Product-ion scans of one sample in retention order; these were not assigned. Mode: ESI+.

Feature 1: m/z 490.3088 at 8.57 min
107.0842 2.3; 121.0989 3.8; 135.1155 5.7; 136.0370 5.5
148.0375 4.8; 149.1293 2.6; 150.0520 3.3; 154.0467 3.7
166.0464 5.3; 174.0519 4.0; 216.1330 2.8; 242.1134 15.9
243.1157 2.7; 256.1640 3.0; 258.1432 2.7; 260.1239 6.2
326.2404 4.1; 354.2364 41.3; 355.2380 9.3; 372.2475 100.0
373.2494 28.6; 374.2523 4.6

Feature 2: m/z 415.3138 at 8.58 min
119.0828 16.6; 131.0825 17.8; 133.0984 23.8; 145.0978 33.0
147.1138 22.4; 157.0976 14.0; 159.1139 30.1; 161.1296 19.4
171.1133 24.0; 173.1290 13.7; 187.1453 12.5; 199.1440 16.3
201.1567 12.6; 213.1589 25.1; 227.1754 15.1; 241.1908 13.5
254.1974 15.5; 255.2053 23.9; 273.2183 12.8; 289.2114 13.3
397.3028 100.0; 398.3063 34.2

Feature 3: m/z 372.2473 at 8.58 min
107.0824 31.8; 119.0820 58.7; 121.1006 45.8; 123.0796 26.8
131.0820 36.7; 133.0972 28.3; 145.0985 48.8; 147.1142 47.4
149.0913 36.1; 159.1117 41.3; 169.1003 27.7; 199.1462 23.3
211.1474 25.2; 213.1565 33.4; 245.1842 24.7; 267.2114 35.1
319.2366 32.6; 337.2474 100.0; 339.2618 24.0; 355.2506 64.2
356.2461 24.0; 357.2699 25.8

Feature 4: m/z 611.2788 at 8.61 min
87.0484 8.7; 105.0672 14.7; 119.0478 8.7; 148.0781 9.8
151.0730 14.0; 168.1020 8.8; 180.1874 9.5; 256.1302 8.8
272.2569 9.4; 286.1761 8.8; 314.0653 10.4; 317.1855 11.4
345.0644 9.8; 351.2489 10.5; 378.2801 9.2; 407.8270 8.7
425.3280 9.8; 484.2605 9.9; 490.3106 9.4; 601.7299 8.9
609.3408 15.8; 611.2740 100.0

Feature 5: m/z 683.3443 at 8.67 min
180.1007 7.2; 199.0813 6.2; 307.1610 15.3; 308.1689 5.9
309.1722 7.0; 349.1870 7.5; 350.2355 5.9; 351.2457 11.2
351.2583 11.7; 353.1653 100.0; 354.1703 34.3; 355.1794 6.1
355.2429 5.7; 355.2694 6.5; 357.2009 5.7; 371.1750 28.2
372.1570 5.8; 373.2325 7.9; 375.2444 11.7; 437.2285 5.5
680.4773 5.3; 683.3514 7.5

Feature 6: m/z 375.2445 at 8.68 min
107.0827 7.3; 131.0871 11.3; 147.1098 8.0; 149.1289 15.8
157.0971 8.1; 161.1329 7.8; 163.1078 12.2; 163.1485 12.0
169.0969 10.7; 185.1236 10.3; 203.1759 8.0; 211.1457 11.8
214.1108 7.6; 230.1654 12.0; 245.1346 7.3; 313.2099 8.8
315.2246 17.6; 355.2611 18.1; 357.2729 11.6; 373.2274 10.5
373.2708 9.6; 375.2436 100.0

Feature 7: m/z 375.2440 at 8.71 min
101.0668 9.6; 107.0829 10.5; 109.0996 12.7; 123.1181 11.4
128.0202 9.9; 134.1048 14.4; 137.1371 11.9; 143.0863 14.2
149.1317 11.6; 161.1301 11.4; 177.0869 9.2; 177.1157 12.7
199.1438 14.1; 201.1615 18.5; 205.1549 12.7; 215.1673 15.3
227.1796 10.4; 251.1536 10.2; 315.2253 12.1; 316.2283 10.2
355.2607 10.7; 375.2445 100.0

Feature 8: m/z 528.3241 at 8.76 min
135.1134 18.7; 147.1133 17.8; 149.1299 11.9; 159.1124 12.3
161.1288 15.4; 175.1436 12.3; 177.1243 17.1; 187.1438 13.7
201.1599 15.7; 211.1447 15.1; 215.1758 26.2; 218.0759 12.1
229.1550 23.8; 229.1913 15.2; 236.0867 44.2; 243.1706 11.7
321.2521 33.7; 339.2625 70.6; 340.2658 26.6; 492.3043 100.0
493.3072 57.6; 494.3140 15.0

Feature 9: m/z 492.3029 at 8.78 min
95.0873 25.6; 110.1027 17.3; 135.1146 20.0; 136.0371 24.8
145.0984 19.6; 154.0419 23.2; 165.0878 41.8; 175.1457 21.4
178.0468 25.9; 179.0677 87.1; 189.1282 17.0; 196.0544 22.9
197.0588 21.6; 203.1727 16.2; 354.2386 55.5; 355.2390 27.9
372.2444 100.0; 373.2507 66.4; 374.2540 24.5; 454.3004 17.5
473.3011 23.8; 489.3284 16.9

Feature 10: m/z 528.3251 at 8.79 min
133.0990 11.5; 135.1140 18.1; 147.1139 15.9; 149.1299 17.3
154.0475 11.4; 161.1295 19.7; 177.1237 11.2; 201.1600 18.1
211.1441 13.2; 215.1752 24.8; 218.0770 17.5; 229.1552 19.2
236.0878 42.2; 243.1685 11.5; 295.2360 11.9; 297.2511 13.0
321.2526 28.5; 322.2553 11.1; 339.2628 62.3; 340.2659 18.0
492.3037 100.0; 493.3069 42.0

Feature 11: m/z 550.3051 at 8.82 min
107.0848 7.9; 119.0814 4.8; 149.0570 4.3; 163.1488 5.6
170.1028 3.5; 193.0845 5.4; 201.1595 4.0; 241.1223 3.5
265.1854 3.9; 339.2579 5.1; 347.1578 4.3; 504.2715 3.7
520.7590 3.9; 529.0861 3.6; 531.2651 3.5; 532.2999 36.2
533.2944 17.3; 534.3016 4.0; 535.3365 3.7; 547.3521 6.1
548.2780 5.2; 550.3046 100.0

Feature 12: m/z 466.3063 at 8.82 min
109.1019 3.2; 134.0554 2.2; 140.0758 2.6; 148.0374 4.6
149.1277 2.4; 151.0706 7.3; 166.0455 3.1; 175.0740 2.3
175.1056 4.4; 175.1457 2.5; 177.0826 2.8; 187.1443 3.7
191.1031 3.0; 219.1342 2.5; 233.1506 4.4; 330.2375 75.0
330.2923 2.2; 331.2404 15.5; 332.2447 4.3; 348.2463 100.0
349.2510 26.8; 350.2548 4.5

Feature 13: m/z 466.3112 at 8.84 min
95.0860 3.3; 109.1013 2.9; 136.0378 4.7; 136.0625 2.8
148.0355 5.3; 151.0725 7.3; 152.0752 2.7; 161.1268 2.6
163.0356 2.6; 165.0846 4.0; 168.0754 3.0; 173.1334 2.8
187.1371 2.4; 205.1165 3.4; 219.1291 3.4; 257.1458 2.3
330.2369 55.5; 331.2383 17.4; 348.2477 100.0; 348.3007 4.8
349.2521 19.6; 350.2569 3.0

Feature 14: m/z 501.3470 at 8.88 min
104.1049 11.5; 107.0479 13.1; 119.0863 8.8; 121.0988 11.4
133.0979 10.8; 159.1078 11.2; 167.0999 13.1; 190.1602 12.6
199.1461 9.2; 205.0814 12.9; 277.1431 9.0; 307.2024 10.5
319.2721 9.2; 337.2601 21.6; 349.2351 11.4; 406.2258 9.6
424.2360 9.4; 429.3885 9.6; 484.2569 13.7; 499.3336 29.4
499.4432 16.1; 501.3464 100.0

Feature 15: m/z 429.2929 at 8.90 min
107.0833 34.4; 139.1100 34.8; 147.1147 43.3; 159.1141 31.0
170.1028 31.9; 173.1316 29.1; 175.1080 31.7; 181.1203 31.7
183.1126 29.7; 185.1278 33.5; 191.1368 31.2; 199.1422 31.2
215.1387 29.3; 253.1910 30.2; 267.1708 57.6; 271.2005 41.3
315.2245 59.5; 393.2728 58.2; 394.2701 38.4; 411.2853 100.0
412.2879 42.8; 429.2865 38.4

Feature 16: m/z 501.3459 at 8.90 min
113.0739 6.0; 133.0971 9.4; 145.0907 7.7; 161.1291 7.4
175.1478 7.2; 199.1360 6.3; 225.1573 9.0; 229.1568 8.5
251.1757 8.6; 323.0981 7.7; 323.2625 7.6; 337.2585 14.2
339.2153 8.4; 381.3201 9.5; 424.2267 7.3; 435.1205 7.2
483.3210 6.4; 484.2778 6.1; 487.2981 6.2; 499.3471 19.2
499.4240 7.6; 501.3458 100.0

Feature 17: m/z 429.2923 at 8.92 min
113.0590 18.7; 119.0836 19.8; 133.0979 21.0; 135.0751 21.2
145.0981 24.0; 151.0740 22.3; 157.0937 21.7; 165.1211 21.0
171.1197 18.9; 173.0945 23.3; 181.1494 22.3; 191.1005 23.1
199.1419 30.2; 203.1347 21.2; 229.1555 32.5; 231.1699 19.1
285.1786 40.1; 297.2211 28.8; 312.1869 22.3; 393.2735 25.3
411.2793 100.0; 429.2945 35.7

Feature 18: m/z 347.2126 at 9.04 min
93.0747 12.6; 108.9547 13.9; 109.0970 11.6; 119.0784 18.2
133.0668 11.7; 133.1001 11.7; 137.0905 21.1; 149.1307 11.9
157.0960 11.6; 161.1248 13.5; 165.0872 100.0; 166.0907 12.8
173.0714 11.7; 187.1462 11.7; 267.1661 11.6; 283.1552 11.6
284.1745 11.6; 287.1091 12.5; 288.2619 12.6; 289.2383 14.6
316.1511 11.9; 345.2049 16.8

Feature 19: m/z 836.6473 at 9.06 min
97.0434 11.7; 127.0709 12.2; 139.0739 11.2; 180.1040 10.9
343.1844 12.2; 343.2949 11.5; 349.2289 13.0; 375.2421 17.3
417.2571 11.0; 419.1204 13.0; 451.3739 11.2; 485.3132 13.5
500.3292 17.4; 509.7097 14.0; 511.3205 10.9; 515.3077 11.0
525.2915 11.8; 550.3247 15.0; 565.9720 11.3; 582.8484 29.6
583.8464 14.8; 836.6534 100.0

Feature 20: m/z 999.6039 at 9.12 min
173.1292 20.2; 185.1290 15.0; 187.1460 27.6; 189.1599 16.3
191.1406 16.8; 191.1740 29.0; 199.1433 16.6; 201.1597 22.6
235.1294 39.9; 247.1611 20.9; 391.2929 23.5; 393.3122 18.7
409.3008 15.2; 419.2866 16.6; 435.2865 21.4; 437.3006 100.0
438.3058 27.6; 439.3123 14.7; 453.3046 22.8; 454.2971 14.1
455.3076 39.0; 481.2901 22.5

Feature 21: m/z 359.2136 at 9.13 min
93.0709 11.0; 105.0687 10.7; 109.0626 10.0; 110.0153 10.5
135.1186 9.4; 145.0608 11.7; 147.1174 9.7; 150.0929 9.2
172.1026 9.2; 173.1283 11.6; 181.1176 9.1; 188.1369 10.0
211.1522 9.0; 214.1203 10.5; 222.1078 10.0; 266.9154 9.4
284.2333 10.1; 285.1706 9.4; 293.2786 9.7; 301.1017 9.5
357.2576 22.1; 359.2103 100.0

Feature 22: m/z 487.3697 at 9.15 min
105.0686 9.1; 109.1006 10.2; 133.0976 7.6; 139.9875 5.5
147.1198 8.6; 151.1248 5.6; 162.0576 5.7; 187.1349 5.6
196.0576 8.9; 201.1364 6.0; 201.1581 6.3; 203.1775 6.6
206.0792 5.7; 243.1704 7.5; 329.1723 5.8; 354.2404 5.9
365.2014 5.8; 372.2511 10.1; 472.3010 13.0; 473.2941 6.7
485.3230 6.9; 487.3732 100.0

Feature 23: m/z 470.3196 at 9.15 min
107.0470 15.7; 131.0879 17.0; 132.0436 16.8; 144.0971 29.7
149.1334 20.2; 157.0460 24.3; 159.1154 23.8; 160.0362 36.5
161.1292 23.2; 163.1434 16.0; 171.1186 18.0; 175.1462 18.3
178.0468 48.7; 183.1161 15.9; 187.1448 27.4; 190.1309 15.9
191.1348 16.5; 196.0569 100.0; 205.1612 17.4; 229.1861 16.3
235.1415 22.7; 470.3217 27.5

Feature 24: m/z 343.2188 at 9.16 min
68.0554 10.9; 91.0511 9.8; 95.0893 9.7; 96.9396 14.9
105.0679 10.5; 107.0829 10.2; 109.1003 12.9; 119.0810 23.3
122.0992 13.9; 135.1082 9.8; 155.9121 10.5; 159.0952 12.2
166.0954 10.7; 172.1057 10.2; 173.1277 10.5; 187.0041 10.0
229.1807 10.7; 267.1908 10.9; 269.0590 11.9; 297.1202 15.8
299.1486 10.5; 343.2170 100.0

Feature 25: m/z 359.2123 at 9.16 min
110.0173 11.9; 113.0570 11.9; 145.1006 15.9; 157.0558 12.0
175.1071 20.9; 187.1482 11.2; 189.1604 11.9; 193.1121 12.9
232.1029 11.2; 241.1100 11.2; 244.1287 12.2; 253.1300 12.9
257.2324 11.9; 260.1417 12.0; 261.1827 12.7; 286.1731 11.3
305.1710 12.4; 312.2045 11.3; 340.2887 13.4; 343.2385 11.3
357.2555 26.3; 359.2150 100.0

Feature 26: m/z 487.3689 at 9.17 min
126.0267 4.5; 143.0779 4.7; 147.0785 4.4; 147.1137 4.7
166.0580 3.5; 178.0450 6.7; 195.1199 4.0; 196.0563 5.0
199.1433 5.4; 203.1832 4.6; 213.1221 3.9; 214.0356 3.5
214.0937 3.5; 219.1664 4.3; 240.1572 3.4; 242.1080 4.7
351.1656 3.5; 372.2559 3.9; 472.3032 4.8; 485.2759 3.6
485.3524 5.3; 487.3687 100.0

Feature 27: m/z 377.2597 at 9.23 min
114.9440 12.5; 139.0766 12.1; 147.0832 14.5; 149.0934 100.0
150.9211 14.3; 177.0850 13.8; 207.1250 13.9; 214.1262 12.1
218.0651 13.6; 223.0569 12.3; 237.0781 15.6; 250.1477 12.8
258.1105 14.7; 278.2484 28.1; 295.1779 12.7; 316.0736 12.5
317.1721 14.9; 317.2468 20.9; 349.2024 14.3; 364.7877 15.2
375.2465 21.8; 377.2616 64.8

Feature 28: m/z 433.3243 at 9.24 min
107.0838 38.3; 121.0991 22.1; 123.0785 23.7; 133.0987 24.9
135.1135 26.4; 143.0875 21.4; 145.0973 23.1; 147.1136 45.2
159.1153 34.2; 161.1294 29.1; 175.1451 49.5; 185.1270 20.5
187.1446 23.4; 189.1591 35.0; 253.1911 29.9; 271.2008 24.9
283.2376 69.1; 284.2386 22.6; 289.2107 100.0; 290.2137 32.2
301.2447 33.3; 433.3211 20.4

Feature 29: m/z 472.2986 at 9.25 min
105.0657 5.0; 119.0880 4.8; 132.0398 6.0; 134.0586 9.3
135.0303 8.5; 147.1158 6.0; 149.0904 5.2; 153.0384 12.0
159.1097 4.7; 160.0357 37.5; 165.0850 4.9; 178.0467 64.9
179.0506 5.6; 189.1624 8.4; 196.0567 100.0; 197.0619 17.2
201.1598 6.0; 219.1745 4.9; 372.2485 4.6; 412.2885 7.3
454.2877 8.6; 472.2974 36.5

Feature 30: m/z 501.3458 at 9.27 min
91.0624 12.4; 146.0894 16.4; 149.1250 18.3; 151.1070 11.8
165.0825 11.5; 171.1076 10.7; 186.0864 17.1; 190.1678 11.0
194.1133 17.4; 272.1326 14.0; 274.1365 11.0; 313.2273 11.4
331.1906 12.4; 337.2678 15.8; 346.2251 11.5; 409.2496 12.4
415.3183 13.0; 428.7007 11.7; 483.3013 11.3; 483.3308 12.8
498.3233 11.0; 499.3667 100.0

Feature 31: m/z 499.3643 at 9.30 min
107.0807 7.2; 135.1118 9.5; 163.0761 7.8; 165.0882 10.1
169.0932 7.6; 187.1476 10.5; 198.1161 7.5; 217.0529 7.7
221.1633 11.7; 233.1856 7.9; 260.0967 7.3; 315.2305 7.9
329.8318 7.9; 345.0461 7.5; 359.2836 7.6; 415.3063 14.1
442.1723 8.1; 469.3489 20.1; 496.3457 8.9; 497.3402 19.0
497.3564 18.2; 499.3663 100.0

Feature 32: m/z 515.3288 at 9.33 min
109.0996 6.5; 163.1016 4.3; 180.1037 4.1; 190.9471 4.2
207.0960 4.5; 221.0689 4.5; 227.1691 4.3; 248.8003 4.1
263.1126 4.1; 284.6855 4.2; 299.2071 4.6; 317.1930 6.1
319.2191 37.1; 319.2614 5.9; 320.2157 6.0; 394.1593 6.0
466.5374 4.9; 497.3181 29.9; 498.3186 20.1; 499.3268 7.1
513.3397 6.4; 515.3271 100.0

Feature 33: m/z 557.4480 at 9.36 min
107.0796 22.5; 109.0991 22.7; 129.0617 25.2; 133.0935 21.3
145.1020 23.1; 147.1123 45.2; 149.0958 26.8; 155.0794 22.5
157.1038 22.3; 175.1451 26.6; 189.1611 20.9; 223.1485 29.6
239.1713 25.2; 247.1624 21.7; 320.2204 25.8; 343.2177 22.9
349.3279 23.1; 354.3211 21.7; 387.3144 23.7; 467.3796 36.9
485.3958 27.4; 557.4418 100.0

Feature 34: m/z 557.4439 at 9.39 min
107.0800 28.4; 135.1142 26.8; 147.1164 19.0; 159.1125 29.2
163.1428 27.0; 165.0848 24.1; 175.1408 28.4; 201.1675 28.0
213.1536 26.5; 245.0609 19.5; 245.2236 19.8; 280.2267 23.9
299.2253 26.8; 319.2226 24.6; 387.3110 26.5; 415.3415 21.0
427.6553 20.2; 428.3626 21.0; 485.4005 54.9; 521.4166 21.7
555.3005 19.8; 557.4449 100.0

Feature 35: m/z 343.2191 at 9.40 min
93.0746 10.9; 95.0846 12.6; 109.1081 11.6; 114.0228 11.6
127.0783 11.8; 135.1128 11.1; 143.0803 19.2; 148.0153 12.8
160.0544 12.1; 166.0493 10.9; 183.0082 11.3; 185.1170 12.3
191.1504 15.5; 192.0226 13.1; 203.1247 10.9; 208.0955 11.4
210.0701 11.8; 227.1710 11.3; 232.2210 11.6; 241.1254 11.3
341.1970 18.8; 343.2186 100.0

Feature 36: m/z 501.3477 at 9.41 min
101.0630 3.9; 135.0745 4.0; 163.0766 3.9; 165.1719 3.9
166.0457 4.8; 181.0825 4.4; 187.0775 3.9; 189.1604 6.5
211.1605 4.1; 239.0895 4.5; 244.0977 4.0; 256.0876 3.9
337.1645 4.4; 369.2218 4.0; 383.8642 4.1; 445.2646 4.3
456.2433 4.7; 462.1811 3.8; 483.2890 4.8; 485.3259 5.2
499.3638 14.4; 501.3470 100.0

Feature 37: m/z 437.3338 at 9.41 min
107.0837 51.0; 145.1003 35.3; 147.1136 31.1; 149.1286 31.7
159.1118 100.0; 161.1291 36.9; 165.0886 78.5; 166.0918 29.8
171.1157 25.9; 175.1419 47.4; 189.1619 61.4; 193.1176 27.8
201.1634 33.9; 203.1747 37.7; 215.1758 69.1; 266.2791 30.6
267.2796 25.1; 272.2057 26.2; 301.1987 26.7; 335.1833 39.7
391.3287 28.9; 437.3279 27.3

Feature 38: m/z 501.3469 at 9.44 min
69.9509 9.5; 105.0637 7.8; 107.0809 13.7; 123.0389 7.6
159.1126 8.4; 167.0980 9.1; 177.1674 12.5; 205.1498 10.0
262.8581 9.1; 269.1799 7.8; 289.2111 7.8; 290.1550 7.8
315.2292 9.0; 317.2474 8.2; 335.2641 10.1; 337.2590 11.8
429.3047 7.8; 469.3486 14.9; 487.2859 7.7; 498.3481 10.1
499.3641 56.7; 501.3482 100.0

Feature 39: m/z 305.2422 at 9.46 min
91.0517 20.1; 93.0710 30.3; 95.0916 22.0; 105.0664 42.1
107.0849 54.0; 109.0979 21.8; 119.0834 63.4; 121.0990 100.0
123.1191 16.7; 123.1275 22.8; 133.0986 38.2; 134.1040 17.4
135.1151 26.4; 149.1292 56.2; 157.0968 17.7; 159.1136 41.7
161.1262 24.5; 163.1466 32.2; 175.1458 28.4; 189.1255 20.1
249.1820 26.8; 303.0423 19.6

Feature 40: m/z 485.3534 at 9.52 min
95.0895 7.3; 123.1160 9.3; 130.0685 6.9; 147.1138 10.5
163.1410 8.5; 169.1192 7.7; 173.1278 8.5; 177.1633 15.5
187.0314 8.4; 187.1437 12.5; 188.1493 7.3; 189.1359 8.9
189.1671 8.6; 201.1646 6.9; 233.1465 8.1; 243.1739 9.9
247.1587 7.6; 340.2502 8.4; 419.1598 8.2; 448.3097 12.2
449.3223 7.1; 485.3512 100.0

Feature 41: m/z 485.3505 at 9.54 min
109.0990 13.5; 111.0638 16.6; 119.0888 25.2; 147.1141 18.5
148.0371 21.3; 149.0934 14.9; 149.1225 17.1; 175.1422 13.6
185.1226 13.0; 187.0403 14.5; 187.1485 16.0; 207.1016 13.9
219.1343 13.4; 225.1612 13.6; 233.1455 13.5; 243.1654 12.7
245.1835 14.5; 313.2113 12.3; 321.2648 22.4; 453.2760 14.8
483.3006 13.6; 485.3513 100.0

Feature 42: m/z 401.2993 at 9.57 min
95.0894 5.6; 109.1001 5.8; 133.1011 7.8; 135.1109 6.8
137.0579 24.4; 147.1135 5.8; 149.0935 100.0; 150.0971 16.2
151.0732 13.1; 161.1288 6.4; 165.0864 5.7; 177.0880 12.8
189.1228 9.2; 191.1006 10.3; 192.1130 6.3; 199.0940 8.0
199.1428 5.5; 219.2081 5.9; 224.1683 5.6; 241.1843 5.9
255.1977 6.0; 367.3000 9.8

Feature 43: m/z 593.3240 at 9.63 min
173.1260 3.6; 175.1078 3.4; 180.0979 60.1; 181.1008 8.9
240.1166 4.2; 263.2222 4.5; 271.1485 4.3; 284.1071 4.8
293.2097 3.7; 299.1346 41.1; 300.1407 12.3; 301.1489 100.0
302.1501 23.4; 303.1483 5.2; 305.1767 4.6; 306.1969 4.8
317.1945 7.4; 327.1887 6.3; 470.2699 5.0; 477.2458 3.5
501.2721 4.1; 531.2543 3.6

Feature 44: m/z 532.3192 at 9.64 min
135.1148 7.6; 136.0357 4.0; 148.0381 5.7; 149.1324 3.9
161.1288 4.0; 166.0463 7.7; 174.0521 3.7; 176.0637 3.8
192.0619 3.6; 219.2091 5.3; 242.1119 18.7; 243.1178 4.4
244.1270 3.6; 256.1562 4.7; 260.1261 8.9; 261.1299 3.8
326.2424 6.1; 354.2356 39.3; 355.2393 11.2; 372.2457 100.0
373.2514 24.5; 374.2502 5.1

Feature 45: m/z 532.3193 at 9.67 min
119.0850 3.7; 121.0956 5.8; 133.1004 4.1; 135.1161 6.6
143.0826 4.7; 146.0601 4.7; 148.0354 6.4; 162.0515 3.7
166.0464 13.7; 174.0502 4.5; 202.1174 3.9; 216.1302 5.3
228.0949 4.0; 242.1145 17.8; 243.1166 4.4; 260.1195 5.0
354.2377 43.6; 355.2403 12.7; 372.2472 100.0; 373.2486 28.3
373.3181 4.4; 374.2542 6.5

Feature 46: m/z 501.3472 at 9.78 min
91.0530 6.2; 105.0721 8.8; 117.0740 6.2; 126.9097 6.1
133.0965 5.8; 151.1067 6.5; 154.0550 6.7; 155.1060 7.0
161.1226 7.4; 179.1114 9.6; 211.0596 6.0; 257.2358 8.1
263.1681 7.6; 337.2542 7.9; 338.2753 12.7; 462.9767 5.9
463.3275 7.0; 472.3907 5.9; 481.3217 13.6; 498.3509 8.0
499.3344 73.4; 501.3492 100.0

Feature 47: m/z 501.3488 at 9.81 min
127.0956 4.5; 134.0913 4.1; 139.0665 4.3; 155.1388 4.0
163.1245 4.8; 187.0572 4.3; 209.1302 3.9; 219.1668 4.0
229.1568 4.4; 252.1444 4.4; 262.1463 5.1; 277.2192 5.8
294.2220 5.1; 335.2470 4.9; 337.2680 10.8; 378.1261 4.1
416.1470 6.0; 433.2311 4.2; 483.3436 5.7; 498.3540 6.7
499.3329 46.5; 501.3459 100.0

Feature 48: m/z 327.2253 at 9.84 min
111.0875 11.3; 122.1125 12.0; 123.1051 12.3; 135.0021 13.3
145.1062 19.8; 149.1325 11.8; 150.9732 12.5; 152.1160 11.8
157.1184 11.1; 165.1128 11.5; 179.1221 10.8; 183.0756 10.8
191.1332 15.1; 209.0877 15.3; 223.1546 10.8; 247.1790 12.8
251.1884 11.0; 271.0880 11.1; 307.1567 10.8; 309.1568 11.0
325.2049 12.8; 327.2254 100.0

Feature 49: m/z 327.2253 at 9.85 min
63.9209 10.8; 91.0554 11.1; 105.0673 12.9; 119.0826 10.1
133.1023 18.8; 137.1306 10.1; 154.9781 10.1; 160.1226 11.0
165.0291 10.2; 165.1313 11.3; 168.0878 13.5; 177.0822 16.4
213.0802 10.8; 213.1324 10.2; 224.0315 10.2; 240.2867 10.4
267.0645 10.1; 267.1392 10.5; 273.1439 10.5; 285.2093 10.1
290.2466 15.0; 327.2224 100.0

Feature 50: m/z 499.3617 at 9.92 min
95.0855 8.2; 133.1026 9.4; 149.1277 5.4; 160.1678 5.2
164.1518 5.6; 175.1038 7.8; 177.1086 8.2; 197.1188 5.0
203.0598 8.6; 276.1547 5.6; 335.1785 5.7; 365.1593 4.9
387.1976 5.4; 413.2886 8.9; 441.2790 5.2; 456.3095 5.6
469.3560 27.8; 470.3666 6.0; 471.3629 9.0; 472.0487 5.6
497.3489 14.4; 499.3663 100.0

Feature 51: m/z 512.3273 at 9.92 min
133.0979 15.1; 135.1140 30.2; 136.0356 31.8; 154.0485 19.2
159.1105 23.2; 161.1299 14.2; 163.1076 19.7; 163.1436 15.9
173.1302 13.6; 175.1462 14.6; 177.1231 15.6; 189.1586 15.6
191.1391 17.2; 218.0752 23.2; 231.1689 12.7; 236.0848 16.6
323.2674 15.9; 324.2646 19.3; 341.2789 22.5; 494.3211 65.4
495.3201 15.7; 512.3281 100.0

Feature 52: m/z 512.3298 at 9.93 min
121.0986 16.3; 135.1158 25.9; 136.0377 47.2; 147.1141 16.4
149.1304 26.3; 154.0468 21.7; 161.1312 28.1; 163.1093 16.0
163.1451 19.6; 173.1284 15.1; 175.1460 14.8; 177.1248 26.7
187.1447 15.2; 203.1758 17.6; 236.0924 35.3; 250.1018 13.9
323.2658 17.0; 330.1649 14.3; 341.2780 46.8; 494.3162 43.1
495.3235 29.8; 512.3302 100.0

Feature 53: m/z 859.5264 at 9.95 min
143.0774 2.7; 220.9213 3.0; 247.2030 3.5; 248.2142 4.7
275.1778 2.8; 291.2366 4.2; 347.2523 12.1; 348.2686 2.8
404.2870 2.9; 429.2808 2.8; 429.3218 3.0; 431.2980 3.1
447.2492 3.1; 495.1365 3.1; 497.3372 3.6; 521.3096 3.7
534.3074 3.6; 635.4948 3.3; 783.3323 3.1; 855.6120 3.5
856.0385 2.8; 859.5278 100.0

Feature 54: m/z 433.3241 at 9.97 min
137.0585 25.2; 147.1138 24.5; 151.0709 19.4; 159.1129 15.4
161.1298 63.8; 173.1276 20.8; 187.1466 15.1; 211.1435 14.5
253.1914 16.0; 254.2035 14.3; 255.2055 31.5; 271.2034 45.1
272.2029 12.8; 273.2179 48.2; 289.2102 100.0; 290.2146 25.1
299.2343 26.0; 395.2869 14.5; 413.2983 16.1; 415.3224 12.6
431.3093 12.7; 433.3184 16.9

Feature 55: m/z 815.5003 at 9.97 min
78.0826 1.9; 157.1233 2.0; 175.1005 1.9; 177.1112 2.9
180.1018 2.6; 200.0627 1.9; 213.1671 2.3; 221.1488 2.0
238.1225 2.3; 245.1860 2.0; 279.1687 2.7; 355.2115 2.5
374.2015 1.9; 393.2529 2.4; 399.2786 2.8; 441.2985 3.4
485.3090 3.4; 512.3246 2.8; 521.3674 1.9; 583.2490 2.0
811.5261 3.2; 815.5057 100.0

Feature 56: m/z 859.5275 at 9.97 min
133.0836 5.4; 141.1232 3.1; 173.1318 3.0; 212.1352 2.8
259.0048 3.2; 295.2423 3.2; 308.0985 3.0; 329.1740 2.9
333.0856 2.8; 347.2430 3.7; 348.2450 3.4; 359.2912 3.2
396.2894 2.8; 399.2847 3.2; 403.1765 3.1; 455.3048 4.0
481.3100 3.2; 484.2850 4.0; 486.2816 2.9; 534.3177 3.0
538.1667 3.0; 859.5269 100.0

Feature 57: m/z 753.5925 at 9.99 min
135.1145 10.4; 149.1296 12.1; 151.1088 4.0; 163.1456 10.9
177.1603 8.8; 181.1184 5.8; 191.1758 4.3; 195.1338 11.9
203.1765 4.5; 209.1493 8.5; 217.1912 4.7; 223.1661 4.8
235.1650 4.1; 245.2222 5.9; 249.1797 10.0; 263.1956 8.8
277.2109 4.3; 323.2679 10.9; 341.2785 19.5; 342.2818 5.7
359.2894 100.0; 360.2923 31.0

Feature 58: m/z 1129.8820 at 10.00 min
149.1297 3.1; 163.1453 2.7; 169.1192 2.9; 177.1604 2.6
195.1350 3.2; 209.1496 2.2; 223.1654 2.4; 245.2210 2.3
249.1802 2.4; 263.1958 2.7; 323.2683 4.2; 341.2787 12.9
342.2820 3.2; 359.2902 100.0; 360.2924 22.2; 361.2940 2.9

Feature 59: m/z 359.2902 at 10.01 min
95.0843 33.0; 105.0692 17.2; 107.0845 56.8; 109.0997 51.8
119.0838 22.4; 121.0995 59.6; 133.0990 31.3; 135.1148 100.0
147.1145 31.5; 149.1299 91.9; 151.1095 20.9; 161.1295 30.2
163.1453 53.9; 175.1436 20.1; 177.1592 23.9; 181.1192 18.0
189.1608 23.7; 195.1339 38.9; 209.1485 17.4; 249.1804 20.9
323.2666 18.7; 359.2895 36.5

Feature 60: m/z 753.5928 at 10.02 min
109.0993 4.9; 135.1142 10.0; 149.1302 14.1; 163.1451 11.9
169.1185 4.6; 177.1602 7.9; 181.1189 6.2; 191.1768 5.1
195.1348 14.1; 205.1553 4.5; 209.1509 7.1; 217.1902 4.7
223.1657 4.9; 245.2222 6.0; 249.1807 10.9; 263.1959 7.6
277.2114 4.3; 323.2672 12.6; 341.2787 16.4; 342.2820 5.0
359.2899 100.0; 360.2932 27.5

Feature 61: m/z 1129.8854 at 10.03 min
149.1300 3.4; 163.1456 3.7; 169.1196 3.1; 177.1607 3.2
191.1763 2.8; 195.1349 4.0; 205.1926 2.2; 209.1493 4.1
223.1651 3.1; 237.1800 2.3; 245.2215 3.6; 249.1808 3.8
263.1946 3.2; 277.2111 2.2; 323.2681 6.1; 341.2788 15.7
342.2816 4.3; 359.2896 100.0; 360.2925 28.4; 361.2955 4.2

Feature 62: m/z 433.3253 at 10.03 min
121.0975 4.5; 133.0993 7.2; 135.1153 5.0; 145.0999 3.9
147.1148 9.1; 149.1286 3.8; 151.0738 9.4; 159.1146 7.5
161.1292 20.6; 173.1295 11.6; 185.1298 4.1; 187.1429 4.0
253.1919 5.7; 255.2066 100.0; 256.2088 20.0; 273.2162 67.4
274.2199 12.9; 289.2101 7.8; 357.2705 7.8; 413.2922 5.1
415.3123 18.6; 433.3229 9.4

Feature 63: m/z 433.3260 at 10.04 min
109.0978 7.8; 131.0818 6.5; 133.0981 6.5; 135.1123 7.6
147.1143 15.3; 151.0740 10.2; 159.1152 12.1; 161.1306 32.6
171.1147 5.9; 173.1302 8.3; 175.1463 6.2; 187.1458 8.2
191.1036 7.0; 255.2069 100.0; 256.2106 20.7; 273.2157 83.3
274.2196 13.6; 289.2101 10.1; 299.2326 7.9; 415.3203 11.7
416.3192 5.7; 433.3255 7.3

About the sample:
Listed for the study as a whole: Homo sapiens, Rattus norvegicus
Acquired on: maXis
Preparation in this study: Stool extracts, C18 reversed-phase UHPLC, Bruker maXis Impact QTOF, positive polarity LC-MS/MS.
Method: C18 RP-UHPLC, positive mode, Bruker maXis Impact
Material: stool
Study: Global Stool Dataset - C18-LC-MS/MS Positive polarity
